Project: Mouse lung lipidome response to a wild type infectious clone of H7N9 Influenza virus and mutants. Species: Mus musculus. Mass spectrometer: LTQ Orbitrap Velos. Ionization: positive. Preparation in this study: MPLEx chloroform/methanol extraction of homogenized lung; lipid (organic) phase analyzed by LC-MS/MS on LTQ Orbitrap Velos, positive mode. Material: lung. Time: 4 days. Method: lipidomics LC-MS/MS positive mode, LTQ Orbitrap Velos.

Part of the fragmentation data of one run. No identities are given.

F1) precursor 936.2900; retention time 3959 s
**++++, over 70%** 635.5653, 831.7433, 900.8136
**+++, 30 to 70%** 304.0970, 375.2862, 550.6142, 683.5785, 804.7968, 813.8646, 873.6031

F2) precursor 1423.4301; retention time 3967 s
**++++, over 70%** 1364.0663
**+++, 30 to 70%** 567.3154, 722.3091, 848.4122, 849.5599, 873.5914, 1073.1404, 1148.9822, 1352.3342, 1387.5004

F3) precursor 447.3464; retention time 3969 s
**++++, over 70%** 141.0597, 289.0979
**+++, 30 to 70%** 307.1366
**++, 10 to 30%** 85.0835, 99.0583
**+, up to 10%** 148.9349, 166.9896, 287.7686, 431.0704

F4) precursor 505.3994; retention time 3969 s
**++++, over 70%** 487.5109
**+++, 30 to 70%** 281.0898, 283.0480
**++, 10 to 30%** 282.0951, 417.0732, 445.3721, 459.4153, 460.4490, 469.4994, 488.5109

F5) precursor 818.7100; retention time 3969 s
**++++, over 70%** 184.0734
**++, 10 to 30%** 185.0772, 186.0779
**+, up to 10%** 125.0000, 187.0813

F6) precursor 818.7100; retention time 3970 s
**++++, over 70%** 183.9607
**++, 10 to 30%** 184.9822, 185.9709, 799.7366, 800.7268
**+, up to 10%** 677.6266, 758.6339, 759.5824, 775.6312, 801.5992

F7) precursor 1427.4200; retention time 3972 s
**++++, over 70%** 820.8624, 850.7349, 852.5638, 1409.0947
**+++, 30 to 70%** 575.6589, 792.7786, 851.5695, 1323.7484, 1367.2410, 1369.1622

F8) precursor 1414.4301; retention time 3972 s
**++++, over 70%** 1396.4629
**+++, 30 to 70%** 344.1017, 808.9351, 838.7458, 923.9812, 1142.0574, 1183.4042, 1371.6543, 1378.1376
**++, 10 to 30%** 617.5146

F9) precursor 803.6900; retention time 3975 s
**++++, over 70%** 184.0212
**++, 10 to 30%** 184.9924, 662.6862, 785.7596, 803.6967
**+, up to 10%** 185.9907, 661.5153, 759.7153, 760.6782, 784.8976

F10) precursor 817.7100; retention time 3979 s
**++++, over 70%** 184.0209
**++, 10 to 30%** 184.9995, 798.7441, 799.7329
**+, up to 10%** 185.9871

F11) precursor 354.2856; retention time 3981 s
**++++, over 70%** 103.0364
**+++, 30 to 70%** 175.0298, 337.2333
**+, up to 10%** 266.9470, 309.1632, 336.3701

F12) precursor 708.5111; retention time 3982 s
**++++, over 70%** 495.2664
**+++, 30 to 70%** 551.3287
**++, 10 to 30%** 184.0734, 439.2037, 607.3917
**+, up to 10%** 185.0772, 186.0776, 383.1410

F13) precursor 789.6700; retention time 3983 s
**++++, over 70%** 184.0021
**++, 10 to 30%** 185.0023, 604.6356, 648.7555, 771.8284, 772.7554
**+, up to 10%** 492.4956, 600.6812, 602.6097, 770.8823

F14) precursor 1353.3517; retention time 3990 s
**++++, over 70%** 341.1055, 355.1612, 429.2158, 445.2106
**+++, 30 to 70%** 281.0994, 325.0433, 342.0954, 356.2374, 371.1802, 430.0260

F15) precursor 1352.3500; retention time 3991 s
**++++, over 70%** 355.1150, 429.2164
**+++, 30 to 70%** 341.0692, 371.0914, 445.1292
**++, 10 to 30%** 280.9830, 325.0919, 359.0105, 503.1692, 1334.4220

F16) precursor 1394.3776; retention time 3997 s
**++++, over 70%** 1377.4980
**++, 10 to 30%** 782.5713, 1091.1504, 1181.2502, 1251.6616, 1319.3324

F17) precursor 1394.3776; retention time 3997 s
**++++, over 70%** 1394.3689
**++, 10 to 30%** 827.8707, 1175.9015, 1242.8779, 1336.2332
**+, up to 10%** 795.5007, 821.8363

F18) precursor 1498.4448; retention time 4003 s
**++++, over 70%** 897.7954
**+++, 30 to 70%** 873.6249, 899.6479
**++, 10 to 30%** 599.7113, 797.6956, 879.6035, 895.5585, 921.1548, 923.5695, 1193.9908

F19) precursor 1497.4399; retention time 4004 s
**++++, over 70%** 896.6001, 897.7469, 898.5847
**+++, 30 to 70%** 873.6863, 877.5859, 878.5394, 879.6117, 880.6008, 1437.6311
**++, 10 to 30%** 899.6643

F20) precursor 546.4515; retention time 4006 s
**++++, over 70%** 447.2926
**+++, 30 to 70%** 529.3820
**++, 10 to 30%** 528.4987
**+, up to 10%** 335.3392, 465.4668, 483.4057, 486.5063, 501.4331, 511.4489, 527.8148

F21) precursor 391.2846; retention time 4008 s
**++++, over 70%** 148.9415, 279.1184
**+++, 30 to 70%** 113.0782
**++, 10 to 30%** 166.9980, 261.0186, 373.3227
**+, up to 10%** 233.0741, 289.2007, 331.2093, 374.2966

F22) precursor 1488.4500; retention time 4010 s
**++++, over 70%** 763.5978, 889.6404, 923.4755, 1206.2979, 1268.2212, 1272.2223, 1428.8060, 1430.4232
**+++, 30 to 70%** 1443.3430, 1456.5977

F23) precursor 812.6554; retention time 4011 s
**++++, over 70%** 627.5502
**+++, 30 to 70%** 753.5925, 795.8024
**++, 10 to 30%** 184.0005
**+, up to 10%** 197.0561, 392.3191, 605.5819, 628.6538, 777.6844, 794.8671

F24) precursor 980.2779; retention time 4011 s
**++++, over 70%** 149.0449, 221.0844, 281.0514, 299.0621, 355.0700, 359.0291
**+++, 30 to 70%** 225.0430, 239.0948, 341.0182, 415.0369

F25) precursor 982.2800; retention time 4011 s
**++++, over 70%** 149.0450, 221.0846, 281.0513, 299.0621, 355.0696, 359.0288
**+++, 30 to 70%** 225.0429, 341.0182, 361.0268, 415.0362

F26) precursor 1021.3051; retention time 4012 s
**++++, over 70%** 1002.9280, 1003.9319
**+++, 30 to 70%** 839.9182, 888.9086, 935.9772
**++, 10 to 30%** 692.7457, 835.6433, 838.8456, 925.7310, 961.7769

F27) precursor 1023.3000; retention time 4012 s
**++++, over 70%** 837.8938, 964.8545, 978.1869, 1004.8643, 1005.9635
**+++, 30 to 70%** 583.6776, 757.9769, 759.6156, 821.0656, 964.1864

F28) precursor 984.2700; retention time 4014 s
**++++, over 70%** 431.0767, 505.1508
**+++, 30 to 70%** 281.0214, 282.0210, 283.0254, 429.1288, 430.1106, 432.1159, 506.1223, 507.2234

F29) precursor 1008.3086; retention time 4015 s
**++++, over 70%** 990.8336
**+++, 30 to 70%** 281.1168, 429.0389, 810.9170, 919.7596, 923.9316, 948.0872, 972.9525, 989.8358, 1000.2961

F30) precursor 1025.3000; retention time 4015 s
**++++, over 70%** 837.8359, 995.2360, 1007.0228
**+++, 30 to 70%** 741.4564, 814.5575, 827.8235, 863.5797, 938.5371, 980.9597, 1007.9662

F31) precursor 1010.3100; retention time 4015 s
**++++, over 70%** 992.1323, 992.9298
**+++, 30 to 70%** 430.1815, 505.1169, 947.9728, 949.9603, 965.2476
**++, 10 to 30%** 950.6714, 972.9104, 975.8512

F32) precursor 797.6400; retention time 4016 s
**++++, over 70%** 184.0734, 197.0809, 797.6362
**++, 10 to 30%** 198.0842
**+, up to 10%** 95.0857, 109.1014, 123.1169, 196.0730, 264.2689, 614.6255

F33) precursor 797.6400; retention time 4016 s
**++++, over 70%** 197.0326, 738.7582
**+++, 30 to 70%** 184.0438, 198.0219, 765.6741
**++, 10 to 30%** 600.6099, 614.6581, 656.6587, 737.6416, 779.7549

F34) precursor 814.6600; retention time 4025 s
**++++, over 70%** 183.9607
**++, 10 to 30%** 184.9082, 629.6057, 796.7379
**+, up to 10%** 493.4605, 547.5228, 673.6290, 754.6464, 795.7240, 797.7087

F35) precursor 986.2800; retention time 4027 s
**++++, over 70%** 149.0450, 221.0839, 361.0259
**+++, 30 to 70%** 222.0856, 223.0806, 227.0393, 283.0465, 299.0615, 301.0595, 357.0690

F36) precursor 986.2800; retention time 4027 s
**++++, over 70%** 431.1000
**+++, 30 to 70%** 281.1478, 282.0684, 283.0172, 432.0811, 433.0922, 505.1588, 506.1993, 507.1469, 969.1263

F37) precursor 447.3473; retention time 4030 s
**++++, over 70%** 289.0988
**+++, 30 to 70%** 141.0630, 307.1675
**++, 10 to 30%** 85.0953
**+, up to 10%** 148.9507, 287.8076, 289.8588, 429.4102, 431.1628

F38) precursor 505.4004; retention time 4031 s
**++++, over 70%** 280.9878, 283.0277, 487.3838
**+++, 30 to 70%** 282.0379, 417.0243
**++, 10 to 30%** 221.0799, 445.2471, 446.9540, 460.3456, 488.4527

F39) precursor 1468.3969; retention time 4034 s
**++++, over 70%** 734.7250, 877.5458, 1459.5883
**+++, 30 to 70%** 621.5131, 787.7040, 834.0289, 852.5682, 869.3796, 1350.4020, 1450.4777

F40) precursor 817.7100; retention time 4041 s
**++++, over 70%** 184.0062
**++, 10 to 30%** 184.9836, 799.7562
**+, up to 10%** 186.0594, 520.4537, 545.4731, 546.5141, 574.5768, 798.7737, 800.7582

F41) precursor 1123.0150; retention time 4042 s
**++++, over 70%** 1105.1885
**+++, 30 to 70%** 1106.1927
**++, 10 to 30%** 838.8102, 1062.9148, 1063.7545, 1077.8392
**+, up to 10%** 459.3282, 675.4921, 1065.0754, 1104.2234

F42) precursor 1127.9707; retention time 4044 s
**++++, over 70%** 1110.2430
**+++, 30 to 70%** 355.2302, 429.0824, 985.9100, 1068.2200, 1111.2119
**++, 10 to 30%** 837.8334, 838.8320, 1065.1842, 1092.0541

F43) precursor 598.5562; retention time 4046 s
**++++, over 70%** 580.5042, 581.4733
**+++, 30 to 70%** 319.3310, 535.5476
**++, 10 to 30%** 263.2105, 311.2052, 539.3405, 540.4551, 543.6101, 553.5021

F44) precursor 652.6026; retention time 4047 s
**++++, over 70%** 634.6791
**+++, 30 to 70%** 311.3038, 368.4033, 635.6479
**++, 10 to 30%** 589.5272, 607.4728
**+, up to 10%** 283.2127, 284.2574, 553.5336, 616.7725

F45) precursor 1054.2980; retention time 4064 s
**++++, over 70%** 149.0449, 221.0843, 299.0624, 355.0701
**+++, 30 to 70%** 225.0429, 281.0511, 285.0096, 341.0180, 356.0715, 359.0292

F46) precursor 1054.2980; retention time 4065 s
**++++, over 70%** 221.0846, 299.0621, 355.0702
**+++, 30 to 70%** 149.0450, 225.0431, 239.0951, 281.0514, 285.0099, 341.0184, 359.0290

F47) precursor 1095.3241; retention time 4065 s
**++++, over 70%** 1078.1041, 1079.0529
**++, 10 to 30%** 372.6615, 453.9630, 624.5985, 683.8584, 837.8099, 841.0490, 1036.2051, 1037.3674

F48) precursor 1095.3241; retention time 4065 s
**++++, over 70%** 1077.1669
**+++, 30 to 70%** 1078.1072
**++, 10 to 30%** 681.5240, 839.8113, 1007.1296, 1033.1262, 1038.0393, 1063.6962, 1079.0048, 1079.8359

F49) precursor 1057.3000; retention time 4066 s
**++++, over 70%** 149.0451, 221.0845, 299.0622
**+++, 30 to 70%** 225.0432, 239.0951, 281.0516, 285.0098, 300.0625, 359.0294
**++, 10 to 30%** 355.0705

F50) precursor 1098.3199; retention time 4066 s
**++++, over 70%** 1080.1864
**+++, 30 to 70%** 1081.1006
**++, 10 to 30%** 341.0306, 355.2027, 445.1249, 994.0773, 1010.2236, 1018.1268, 1038.0680, 1062.2125

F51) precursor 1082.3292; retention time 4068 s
**++++, over 70%** 1064.0367
**+++, 30 to 70%** 1065.0791
**++, 10 to 30%** 355.0843, 503.0707, 506.3179, 1021.9481
**+, up to 10%** 429.1563, 993.7516, 1019.8721, 1023.9325

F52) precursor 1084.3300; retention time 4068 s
**++++, over 70%** 1066.0375
**+++, 30 to 70%** 1067.1617
**++, 10 to 30%** 430.7914, 506.3888, 507.3263, 1025.7291, 1038.0231, 1039.2880, 1045.1858, 1049.1597

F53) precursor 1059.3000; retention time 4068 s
**++++, over 70%** 149.0450, 221.0844, 357.0680
**+++, 30 to 70%** 225.0429, 281.0514, 299.0620, 301.0591, 355.0699, 356.0709, 361.0265

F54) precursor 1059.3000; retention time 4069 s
**++++, over 70%** 357.0458
**+++, 30 to 70%** 281.0034, 282.9782, 355.0328, 356.0255, 358.0312, 431.0697, 432.0710, 505.1355, 506.0990

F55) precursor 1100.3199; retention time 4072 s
**++++, over 70%** 1082.3241, 1083.2550
**+++, 30 to 70%** 584.0343, 693.5233, 837.8188, 971.0414, 982.9714, 1020.8823, 1064.0006
**++, 10 to 30%** 1070.3656

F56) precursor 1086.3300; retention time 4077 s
**++++, over 70%** 1068.7196
**+++, 30 to 70%** 358.0656, 579.1174, 799.9460, 894.0336, 941.9502, 983.3733, 1043.3406, 1056.8549, 1067.7544

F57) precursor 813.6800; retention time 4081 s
**++++, over 70%** 184.0071
**++, 10 to 30%** 628.6138, 795.7628
**+, up to 10%** 627.6104, 629.6600, 726.5765, 753.6792, 754.6976, 794.9242

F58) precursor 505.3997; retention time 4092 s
**++++, over 70%** 487.4818
**++, 10 to 30%** 281.1261, 283.1642, 343.1855, 445.4431, 447.1787, 460.3858, 463.4738, 469.5525, 488.3180

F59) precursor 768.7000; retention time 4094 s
**++++, over 70%** 494.4640, 495.4581, 523.5016, 579.5737, 627.5662
**+++, 30 to 70%** 468.4066, 469.4437, 522.5142, 551.5275, 578.5944

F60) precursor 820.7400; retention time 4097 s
**++++, over 70%** 184.0734, 548.4756, 549.4796
**+++, 30 to 70%** 95.0858, 521.4508, 522.4600, 523.4636, 547.4717, 575.4954
**++, 10 to 30%** 520.4446

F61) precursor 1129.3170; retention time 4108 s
**++++, over 70%** 149.0450, 221.0845, 299.0620, 355.0699
**+++, 30 to 70%** 225.0430, 239.0951, 281.0512, 285.0098, 341.0183, 359.0285

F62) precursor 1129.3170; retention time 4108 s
**++++, over 70%** 149.0450, 221.0845, 225.0431, 299.0620, 355.0701
**+++, 30 to 70%** 281.0515, 285.0100, 341.0183, 356.0704, 359.0292

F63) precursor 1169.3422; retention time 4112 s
**++++, over 70%** 1152.2151
**+++, 30 to 70%** 607.5094, 635.5256, 809.2941, 852.8444, 916.9578, 988.8000, 1010.3312, 1072.8359, 1135.3430

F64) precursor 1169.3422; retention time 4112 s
**++++, over 70%** 1151.2228
**+++, 30 to 70%** 443.4954, 763.7004, 812.8142, 898.6488, 1009.8212, 1109.5510, 1127.0751, 1138.0109, 1142.2866

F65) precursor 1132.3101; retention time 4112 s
**++++, over 70%** 149.0448, 221.0845
**+++, 30 to 70%** 225.0431, 239.0949, 281.0512, 299.0619, 355.0709, 356.0712, 357.0679, 359.0274

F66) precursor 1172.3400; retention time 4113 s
**++++, over 70%** 1112.1431, 1154.1838
**+++, 30 to 70%** 355.0905, 801.9978, 869.9989, 919.8789, 962.1151, 984.7983, 1108.9286, 1113.0991

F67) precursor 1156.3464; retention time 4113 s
**++++, over 70%** 355.2030, 1140.1174
**+++, 30 to 70%** 477.3629, 837.7755, 864.9349, 1007.1479, 1110.6213, 1112.3983, 1121.9503, 1139.3569

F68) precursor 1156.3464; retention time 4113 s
**++++, over 70%** 429.1592, 1138.1598, 1139.0873
**+++, 30 to 70%** 341.0288, 973.7565, 1096.1112, 1111.1924, 1120.5037
**++, 10 to 30%** 355.0843, 1090.8912

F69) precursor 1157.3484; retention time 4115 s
**++++, over 70%** 1141.1755, 1142.0763
**+++, 30 to 70%** 326.1692, 655.2994, 811.5640, 853.9586, 866.8912, 959.7675, 1113.1315, 1114.2599

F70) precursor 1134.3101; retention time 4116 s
**++++, over 70%** 149.0451
**+++, 30 to 70%** 221.0844, 223.0808, 225.0428, 281.0510, 285.0099, 287.0065, 299.0621, 301.0587, 361.0267

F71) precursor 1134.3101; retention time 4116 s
**++++, over 70%** 357.0514, 431.0750
**+++, 30 to 70%** 342.9890, 355.0854, 356.0273, 358.0364, 429.0919, 430.0771, 432.0609, 433.0449

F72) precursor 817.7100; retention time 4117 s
**++++, over 70%** 184.0407
**++, 10 to 30%** 184.9840, 799.8000
**+, up to 10%** 186.0222, 798.8170, 800.8685

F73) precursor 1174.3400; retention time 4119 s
**++++, over 70%** 1174.3354
**+++, 30 to 70%** 1114.0798, 1156.3046, 1157.2999
**++, 10 to 30%** 837.8392, 883.7325, 911.7380, 970.1127, 1081.2629, 1131.8259

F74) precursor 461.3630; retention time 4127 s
**++++, over 70%** 289.1414, 303.1666
**+++, 30 to 70%** 99.0742, 141.0764, 155.0817, 307.1555, 321.1516
**++, 10 to 30%** 85.1115, 148.9555, 443.4047

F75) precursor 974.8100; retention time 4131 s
**++++, over 70%** 957.8934
**++, 10 to 30%** 626.5933, 627.6021, 628.5743, 629.6426, 647.5194, 651.5928, 652.6067, 677.6325
**+, up to 10%** 625.5897

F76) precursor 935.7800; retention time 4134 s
**++++, over 70%** 918.8556
**++, 10 to 30%** 588.5383, 601.5682, 602.5579, 638.6283, 650.7508, 875.8374, 917.8805
**+, up to 10%** 613.7067, 637.6494

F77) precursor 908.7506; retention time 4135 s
**++++, over 70%** 891.7660
**+++, 30 to 70%** 575.5236, 587.5405
**++, 10 to 30%** 611.5364, 635.5166
**+, up to 10%** 561.5146, 609.5295, 623.5309, 637.6154, 649.5607

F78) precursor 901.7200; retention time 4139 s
**++++, over 70%** 621.5514
**++, 10 to 30%** 619.5514, 623.5793
**+, up to 10%** 572.5425, 599.5686, 622.5516, 644.5338, 646.5662, 883.8824, 884.8319

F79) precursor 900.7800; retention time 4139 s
**++++, over 70%** 883.8362
**+++, 30 to 70%** 571.5375, 621.5306, 643.5374, 645.5460
**++, 10 to 30%** 572.5367, 601.6086, 602.5751, 644.5496, 646.5442

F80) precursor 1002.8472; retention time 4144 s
**++++, over 70%** 1002.8403
**++, 10 to 30%** 674.5854
**+, up to 10%** 672.5743, 673.6808, 697.6044, 698.6753, 720.5894, 746.6417, 984.9987, 986.0081

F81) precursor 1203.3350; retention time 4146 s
**++++, over 70%** 149.0450, 221.0844, 225.0431, 299.0620, 355.0701, 359.0290
**+++, 30 to 70%** 239.0949, 281.0515, 285.0099, 341.0179

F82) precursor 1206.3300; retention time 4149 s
**++++, over 70%** 355.1641, 429.0871, 430.1818, 431.0978, 505.0927
**+++, 30 to 70%** 281.0684, 356.1282, 357.0832, 432.1298, 504.2067

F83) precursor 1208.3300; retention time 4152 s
**++++, over 70%** 357.0703, 431.1663, 433.1382, 1175.1118
**+++, 30 to 70%** 356.1294, 429.0585, 430.0867, 432.0621, 505.2475, 1191.2775

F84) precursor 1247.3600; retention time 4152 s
**++++, over 70%** 1229.1130
**+++, 30 to 70%** 1187.7506
**++, 10 to 30%** 595.0504, 936.0342, 995.1115, 1033.8706, 1186.2147
**+, up to 10%** 434.4894, 924.6339, 961.6541

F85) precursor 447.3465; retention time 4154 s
**++++, over 70%** 289.0570
**+++, 30 to 70%** 141.0413, 307.1219
**++, 10 to 30%** 85.0984, 99.0755
**+, up to 10%** 148.9411, 166.9794, 431.0058

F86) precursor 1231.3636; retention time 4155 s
**++++, over 70%** 354.9819, 899.4360
**+++, 30 to 70%** 541.2721, 777.7578, 837.7120, 868.0071, 975.7321, 1145.1172, 1170.0839, 1215.4940

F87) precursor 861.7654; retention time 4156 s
**++++, over 70%** 95.0856, 549.4677
**+++, 30 to 70%** 108.9133, 184.0728, 287.2354, 507.4582, 552.5355, 563.5016, 665.1722, 698.7700

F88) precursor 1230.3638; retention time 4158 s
**++++, over 70%** 1170.2869, 1212.3101
**+++, 30 to 70%** 429.0121, 714.7006, 1074.0546, 1103.5250, 1137.0687, 1184.2802, 1185.4200, 1186.4241

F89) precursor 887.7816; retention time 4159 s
**++++, over 70%** 870.8134
**++, 10 to 30%** 549.6207, 588.6064, 589.5452, 590.5237, 601.6417, 631.5388, 645.6289, 852.8748, 869.8779

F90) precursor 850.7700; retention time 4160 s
**++++, over 70%** 577.5438, 833.8093
**+++, 30 to 70%** 549.4812, 550.4961, 551.5148, 552.5291, 576.5586, 578.5385, 579.5432, 604.5420

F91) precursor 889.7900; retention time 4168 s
**++++, over 70%** 872.8225
**+++, 30 to 70%** 590.5778, 618.5906, 854.8182
**++, 10 to 30%** 576.6173, 589.5663, 592.6578, 616.5787, 617.5906, 871.9877

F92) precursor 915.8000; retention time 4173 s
**++++, over 70%** 898.8678
**+++, 30 to 70%** 898.0330
**++, 10 to 30%** 601.6377, 602.6558, 615.6024, 616.6328, 617.6329, 618.6741, 855.7859, 880.8282

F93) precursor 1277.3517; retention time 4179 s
**++++, over 70%** 355.0453
**+++, 30 to 70%** 280.9901, 340.9872, 356.0708, 429.0424, 430.0909, 431.0610, 503.1112
**++, 10 to 30%** 504.1582, 505.2000

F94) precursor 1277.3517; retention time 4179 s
**++++, over 70%** 355.0631, 429.1251
**+++, 30 to 70%** 281.0377, 341.0010, 356.1257, 430.1252, 503.1548, 504.1538
**++, 10 to 30%** 282.0195, 1244.2499

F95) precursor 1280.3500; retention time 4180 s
**++++, over 70%** 355.0277, 357.0277, 429.0654, 431.1251
**+++, 30 to 70%** 281.1177, 356.1500, 430.0873, 432.0620, 504.1377, 505.0926

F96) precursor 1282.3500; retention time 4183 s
**++++, over 70%** 357.0312
**+++, 30 to 70%** 355.0271, 356.1724, 358.1138, 429.1484, 430.1269, 431.1569, 432.1519, 433.1039, 505.1120

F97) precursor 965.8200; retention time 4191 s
**++++, over 70%** 948.9426
**+++, 30 to 70%** 930.8756, 947.8983
**++, 10 to 30%** 578.6578, 603.4922, 604.8066, 620.6587, 637.5812, 905.9771, 929.8699

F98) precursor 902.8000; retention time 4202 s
**++++, over 70%** 885.8573
**+++, 30 to 70%** 579.6273, 580.6160
**++, 10 to 30%** 578.5935, 581.6611, 599.5505, 621.6132, 628.5765, 629.6429, 647.5814

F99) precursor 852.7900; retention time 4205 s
**++++, over 70%** 552.5999, 578.6633, 579.5880
**+++, 30 to 70%** 551.5663, 553.5386, 577.6121, 580.5925, 581.5585, 835.8364
**++, 10 to 30%** 550.5954

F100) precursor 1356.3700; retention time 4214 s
**++++, over 70%** 431.2773
**+++, 30 to 70%** 299.2466, 325.8558, 415.2651, 464.0911, 1232.0479, 1323.2240
**++, 10 to 30%** 357.2559, 387.0089, 504.2941
